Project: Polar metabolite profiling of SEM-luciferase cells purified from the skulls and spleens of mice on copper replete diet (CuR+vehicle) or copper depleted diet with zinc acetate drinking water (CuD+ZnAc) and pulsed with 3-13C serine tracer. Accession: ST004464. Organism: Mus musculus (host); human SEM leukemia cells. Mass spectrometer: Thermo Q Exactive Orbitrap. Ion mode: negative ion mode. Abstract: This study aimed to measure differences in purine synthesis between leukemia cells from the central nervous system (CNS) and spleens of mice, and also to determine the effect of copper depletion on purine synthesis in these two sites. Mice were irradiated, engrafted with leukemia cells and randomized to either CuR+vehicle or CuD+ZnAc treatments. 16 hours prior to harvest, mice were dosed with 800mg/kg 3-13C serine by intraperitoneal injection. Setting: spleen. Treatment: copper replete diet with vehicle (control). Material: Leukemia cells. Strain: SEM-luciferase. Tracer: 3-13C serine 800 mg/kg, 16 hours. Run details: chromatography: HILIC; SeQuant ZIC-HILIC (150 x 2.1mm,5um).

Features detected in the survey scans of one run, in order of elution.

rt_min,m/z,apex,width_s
12.01,139.994,2.9e6,19
12.01,458.904,2.8e6,43
12.01,135.986,2.7e6,17
12.01,154.997,2.0e6,17
12.01,98.490,1.9e6,17
12.01,125.007,1.5e6,20
12.01,247.010,1.1e6,13
12.01,197.973,1.1e6,29
12.01,453.090,7.7e5,33
12.01,82.996,6.2e5,19
12.01,155.976,5.2e5,17
12.01,154.985,5.1e5,17
12.03,107.991,2.2e6,17
12.03,219.969,1.9e6,21
12.03,460.901,1.7e6,42
12.03,418.963,5.5e5,13
12.03,91.717,3.5e5,23
12.03,237.967,3.2e5,10
12.03,94.996,2.2e5,15
12.05,154.006,1.0e6,17
12.05,154.994,9.2e5,19
12.05,126.986,8.0e5,19
12.05,154.008,5.2e5,17
12.05,154.981,4.7e5,22
12.05,153.982,3.1e5,9
12.05,105.022,2.3e5,17
12.07,151.994,3.1e6,21
12.07,123.994,5.5e5,19
12.07,96.004,5.0e5,19
12.07,124.998,4.1e5,22
12.07,357.028,4.0e5,17
12.07,138.990,3.4e5,21
12.07,153.020,3.2e5,14
12.07,124.987,3.1e5,17
12.09,197.969,7.9e5,9
12.09,236.998,6.5e5,20
12.09,427.055,2.7e5,10
12.11,130.023,1.2e6,16
12.11,197.915,9.5e5,13
12.11,504.949,7.2e5,14
